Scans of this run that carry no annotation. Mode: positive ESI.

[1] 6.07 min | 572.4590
ProductMz,relative abundance
81.071,309
89.059,348
133.085,182
219.116,224
263.241,296
369.354,525
369.372,187
370.359,888
371.359,355
434.162,408
451.150,181
492.221,190
534.289,190
555.268,170
556.236,190
556.323,188
572.451,999

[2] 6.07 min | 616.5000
ProductMz,relative abundance
137.131,79
159.115,80
176.073,120
222.078,88
302.057,93
331.295,84
339.292,110
598.390,282
598.503,85
599.396,96
599.507,80
601.331,123
616.505,999

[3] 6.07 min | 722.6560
ProductMz,relative abundance
236.148,198
240.096,92
262.250,278
331.168,90
442.351,370
443.352,128
460.352,526
460.367,999
461.360,375
461.378,211
480.368,467
480.384,176
481.377,112
498.366,298
498.386,445
499.386,118
536.180,105
568.223,99
598.491,94
602.422,226
680.454,132
692.347,241
693.356,156
702.899,106

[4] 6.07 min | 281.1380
ProductMz,relative abundance
117.076,241
167.060,999
168.065,186
173.098,191
183.121,222
185.091,165
187.117,352
195.057,224
197.125,163
199.110,163
201.053,166
202.055,237
211.151,173
225.130,165
239.135,198
239.182,235
243.098,292
252.189,166
253.126,202
262.145,161
264.107,380
265.154,538

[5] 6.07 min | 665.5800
ProductMz,relative abundance
233.190,217
270.078,150
279.168,229
329.826,157
342.186,194
350.181,321
353.266,571
409.289,999
410.293,243
412.209,150
483.260,151
603.229,173
616.482,171
633.291,155
636.222,155
647.302,281
647.387,192
649.423,213

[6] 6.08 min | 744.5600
ProductMz,relative abundance
147.089,68
149.133,56
150.091,44
161.049,71
184.071,49
221.082,65
267.334,45
335.731,69
525.326,47
599.501,62
601.292,126
601.518,153
602.522,481
603.525,181
604.533,101
615.349,44
621.484,265
622.490,149
623.460,77
630.379,49
656.184,86
657.506,263
727.516,43
728.538,43
744.560,999

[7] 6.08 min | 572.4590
ProductMz,relative abundance
124.121,176
261.221,152
311.300,105
312.299,259
313.301,146
314.305,116
368.352,133
369.354,773
370.359,999
371.361,659
395.370,118
478.320,93
539.233,132
570.454,125
572.460,292

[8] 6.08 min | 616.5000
ProductMz,relative abundance
195.060,127
209.081,150
292.083,107
305.120,128
335.253,95
370.164,147
390.260,104
408.269,119
450.674,90
478.365,89
523.417,118
537.178,104
567.430,88
576.342,87
598.216,119
598.498,104
599.386,91
601.318,89
601.370,85
616.505,999

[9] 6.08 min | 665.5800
ProductMz,relative abundance
95.047,330
277.219,400
331.107,299
352.158,352
353.265,999
409.290,321
505.290,387
568.381,527
584.235,362
623.359,280
646.357,330
647.387,283
647.453,305
648.395,365
649.480,705
651.299,315
663.527,416

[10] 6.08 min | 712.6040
ProductMz,relative abundance
126.090,185
161.063,266
387.250,189
422.264,244
502.332,575
503.327,262
575.504,999
582.379,320
586.186,290
626.335,213
683.240,213
684.454,219
693.478,185
695.309,185
697.505,185

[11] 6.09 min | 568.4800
ProductMz,relative abundance
123.117,43
311.295,126
368.353,999
369.356,232

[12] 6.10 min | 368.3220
ProductMz,relative abundance
84.083,43
102.092,86
311.295,999
312.297,233

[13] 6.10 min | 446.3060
ProductMz,relative abundance
419.324,999
420.327,275

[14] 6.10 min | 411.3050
ProductMz,relative abundance
98.097,368
128.143,345
143.085,336
145.100,331
147.115,314
173.098,551
185.129,275
191.107,272
225.229,606
268.181,999
269.189,860
281.225,267
285.181,299
370.242,292
382.110,280
393.306,783
394.315,456

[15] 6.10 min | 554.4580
ProductMz,relative abundance
283.264,152
340.321,999
341.324,204

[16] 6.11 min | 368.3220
ProductMz,relative abundance
102.091,57
279.174,78
311.135,64
311.294,999
312.105,55
312.288,70
312.309,51
313.292,88
325.154,50
326.250,50
328.115,69
329.080,55
343.112,56
352.227,75

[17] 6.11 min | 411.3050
ProductMz,relative abundance
95.083,289
98.094,309
121.103,486
125.136,259
128.143,573
133.103,596
142.160,341
145.101,271
163.110,513
171.114,247
173.097,679
225.229,645
251.176,273
268.183,844
269.189,499
353.266,259
379.189,240
393.315,999
394.317,363

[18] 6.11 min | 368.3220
ProductMz,relative abundance
175.122,78
211.090,133
235.132,107
238.100,94
242.081,101
282.120,71
311.292,999
312.299,143
329.142,75
332.151,82
337.161,70
338.105,88
351.216,73
352.230,280

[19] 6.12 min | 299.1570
ProductMz,relative abundance
119.086,49
169.106,46
173.100,47
175.112,155
187.111,162
197.100,62
197.133,78
205.121,45
207.116,45
210.101,52
211.112,69
211.143,55
213.126,57
221.133,46
225.128,239
226.132,55
227.141,51
239.142,776
239.180,201
240.148,148
241.157,87
253.195,153
255.135,74
267.174,999
268.177,302
284.176,382

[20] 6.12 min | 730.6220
ProductMz,relative abundance
86.097,52
124.999,69
184.074,999
185.074,56
394.297,74

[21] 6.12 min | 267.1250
ProductMz,relative abundance
143.085,149
159.082,132
173.096,169
183.118,308
185.130,125
187.114,233
195.115,124
197.097,238
209.130,191
211.110,248
211.148,280
212.150,180
224.152,258
225.123,646
225.168,231
228.110,270
238.139,200
239.144,999
239.180,267
240.142,336
240.181,145
249.157,188
251.177,137
253.161,358

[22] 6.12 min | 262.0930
ProductMz,relative abundance
122.054,181
161.125,200
162.989,197
168.090,247
193.135,324
204.140,305
206.082,999
207.077,203
208.078,196
218.089,186
219.109,268
237.103,402
237.129,242
245.167,197
247.117,283
247.148,212

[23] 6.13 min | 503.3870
ProductMz,relative abundance
163.014,169
164.070,189
175.086,453
176.072,667
193.094,596
193.103,246
204.111,163
237.150,228
396.311,229
443.240,136
470.180,233
477.339,144
484.396,330
485.382,577
486.307,154
486.364,187
487.139,193
503.391,999

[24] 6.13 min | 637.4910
ProductMz,relative abundance
246.079,314
250.091,325
264.085,348
285.151,445
293.155,344
293.194,549
326.120,302
337.123,360
351.165,333
369.191,430
483.357,895
487.235,329
574.279,302
589.201,337
605.299,485
607.327,480
607.352,999
619.347,317
620.395,401
622.396,344

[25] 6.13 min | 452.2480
ProductMz,relative abundance
173.084,999
174.086,149
311.214,82
311.294,217
328.324,175
411.165,46
411.323,180
412.338,64
423.162,48
436.459,63

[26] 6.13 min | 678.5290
ProductMz,relative abundance
340.316,386
363.171,377
463.297,509
467.301,372
487.284,523
508.318,391
509.296,547
565.322,673
565.342,677
566.337,388
590.207,377
619.344,999
622.387,363
646.395,359
646.484,662
647.396,363
660.386,614
660.419,758
661.427,575
661.463,652
663.427,784
663.463,912
676.516,450
676.554,437

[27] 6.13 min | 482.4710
ProductMz,relative abundance
144.103,49
160.076,98
200.131,20
284.266,18
340.319,47
395.317,20
407.291,63
408.290,16
443.270,23
456.219,17
465.303,19
466.329,19
468.193,15
482.472,999

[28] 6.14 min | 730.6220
ProductMz,relative abundance
125.000,59
184.074,999
185.075,67

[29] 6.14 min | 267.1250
ProductMz,relative abundance
157.098,358
169.101,314
171.079,280
201.099,542
209.137,327
211.115,382
211.149,372
212.110,326
220.059,322
224.070,272
224.154,907
225.124,453
225.158,483
226.173,431
235.145,472
239.100,381
239.131,323
239.145,978
239.178,277
240.144,546
241.125,251
241.149,345
249.158,391
249.171,247
251.184,251
253.154,999
253.171,246
254.161,355

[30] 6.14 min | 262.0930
ProductMz,relative abundance
193.129,482
194.094,503
206.104,851
209.103,582
216.095,448
218.113,869
221.114,597
222.042,489
234.086,999
234.141,441
235.107,475
235.145,631
246.109,571
247.128,757
247.152,584
251.135,778

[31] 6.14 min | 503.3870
ProductMz,relative abundance
175.086,156
176.072,162
223.059,130
236.151,336
237.150,578
238.149,644
239.162,127
418.159,226
421.164,205
445.257,153
447.203,203
461.307,424
465.296,524
471.269,154
484.389,999
485.268,179
485.391,225
491.177,134
501.399,126

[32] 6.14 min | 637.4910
ProductMz,relative abundance
195.086,95
249.203,116
264.089,148
335.265,120
421.215,109
422.121,128
525.203,206
605.371,144
607.346,999
608.341,207
608.367,98
618.331,107
619.301,96
621.377,156
621.425,151
622.435,90

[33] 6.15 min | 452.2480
ProductMz,relative abundance
163.107,61
173.084,999
174.086,157
241.127,48
243.154,58
311.205,99
311.219,71
311.298,75
328.317,72
410.268,54
411.327,308
412.328,101
452.245,64

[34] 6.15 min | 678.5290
ProductMz,relative abundance
79.058,51
277.150,52
360.151,47
463.171,51
525.328,34
565.324,73
583.336,35
659.368,35
660.368,50
660.409,88
661.414,48
662.410,38
663.440,75
663.467,40
676.517,50
678.536,999

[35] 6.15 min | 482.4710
ProductMz,relative abundance
132.079,43
160.076,980
161.079,131
306.279,39
324.289,99
407.290,76
438.336,102
465.349,307
466.337,263
467.331,75
482.472,999

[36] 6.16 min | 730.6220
ProductMz,relative abundance
86.096,71
96.046,41
124.996,51
184.074,999
392.282,74

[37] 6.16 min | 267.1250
ProductMz,relative abundance
171.083,156
171.121,173
183.112,203
195.118,223
198.095,165
208.078,246
209.131,520
211.109,188
211.149,250
220.054,203
224.080,180
224.155,429
225.124,199
225.157,242
226.092,167
226.170,456
235.150,273
237.078,301
238.086,945
238.117,168
239.092,417
239.141,166
249.164,421
251.173,378
251.186,239
252.098,204
253.158,999
254.153,168

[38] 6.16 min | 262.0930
ProductMz,relative abundance
137.072,197
156.012,219
190.053,363
193.042,183
195.145,208
204.101,250
205.037,213
205.163,175
208.073,243
220.062,244
221.112,171
222.135,183
223.093,188
223.147,194
236.108,197
237.162,225
238.087,999
247.123,176
247.145,394
251.094,302

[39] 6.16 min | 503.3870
ProductMz,relative abundance
160.077,762
161.079,373
162.080,59
466.352,172
467.334,102
467.355,53
484.361,999
485.362,416
486.363,42

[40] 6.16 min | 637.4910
ProductMz,relative abundance
258.074,150
265.150,206
340.146,99
381.121,187
387.165,197
389.142,108
518.049,104
607.343,543
608.250,112
619.398,124
622.387,117
635.504,108
637.495,999

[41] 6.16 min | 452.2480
ProductMz,relative abundance
160.075,155
172.078,122
173.082,597
207.138,244
387.226,111
411.329,999
412.329,181
436.299,116
436.324,112
436.450,192
437.293,155
452.245,365

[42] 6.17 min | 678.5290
ProductMz,relative abundance
246.183,295
265.148,588
267.205,272
285.158,420
348.165,448
423.151,403
432.235,305
565.321,272
575.092,299
604.378,336
627.258,477
650.491,312
660.402,480
660.455,293
661.414,272
662.436,344
663.453,639
676.517,999

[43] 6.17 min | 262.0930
ProductMz,relative abundance
111.076,169
159.060,256
197.111,175
219.127,179
220.058,198
221.090,176
221.127,201
222.110,190
233.129,263
235.177,308
237.169,169
238.086,999
245.167,207
249.074,316
251.090,221

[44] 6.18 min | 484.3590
ProductMz,relative abundance
160.076,979
161.079,128
175.085,58
306.278,44
324.290,75
438.336,73
465.346,289
466.341,276
467.336,95
484.361,999

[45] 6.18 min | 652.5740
ProductMz,relative abundance
251.181,281
276.087,764
278.099,651
377.322,999

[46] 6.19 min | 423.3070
ProductMz,relative abundance
124.040,92
189.094,59
227.158,55
244.141,53
266.159,48
267.176,58
281.192,49
283.167,156
284.177,71
298.195,999
299.200,146
383.271,251
384.279,59
391.301,99
408.177,54
408.419,87

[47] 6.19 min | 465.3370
ProductMz,relative abundance
160.074,696
188.087,545
334.118,561
368.353,999
448.326,910
450.320,674

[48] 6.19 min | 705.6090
ProductMz,relative abundance
96.044,422
184.075,484
254.124,304
270.082,326
313.264,275
365.191,312
369.117,283
372.177,286
375.269,462
392.280,464
433.297,462
446.349,381
529.223,337
569.144,290
579.436,293
674.412,490
674.485,999
675.372,328
675.478,804
686.545,422
687.417,267

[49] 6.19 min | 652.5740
ProductMz,relative abundance
251.178,128
253.190,221
276.084,999
277.084,108
278.101,437
377.318,903
378.324,361
541.316,111

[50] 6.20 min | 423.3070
ProductMz,relative abundance
83.083,77
135.118,66
173.099,88
203.110,64
227.147,63
283.170,204
298.193,999
299.196,331
323.262,79
383.268,373
405.315,56
408.418,148

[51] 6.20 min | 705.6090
ProductMz,relative abundance
184.077,252
270.077,262
330.138,154
369.172,238
377.320,167
378.321,197
427.024,161
427.306,141
445.294,132
448.323,128
466.313,207
472.142,174
646.448,150
647.471,133
674.473,999
675.474,162
686.506,207
687.560,200
690.534,262
703.504,142

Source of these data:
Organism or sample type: Lecanicillium psalliotae
Acquired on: Xevo TQ MS
Study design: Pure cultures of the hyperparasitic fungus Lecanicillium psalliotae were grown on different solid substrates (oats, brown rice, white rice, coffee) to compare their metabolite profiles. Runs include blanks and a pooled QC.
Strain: H35
Medium: coffee
Data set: L psaliote H35 pure compared on three substrates
Keywords: Hyperparasite fungi
Accession: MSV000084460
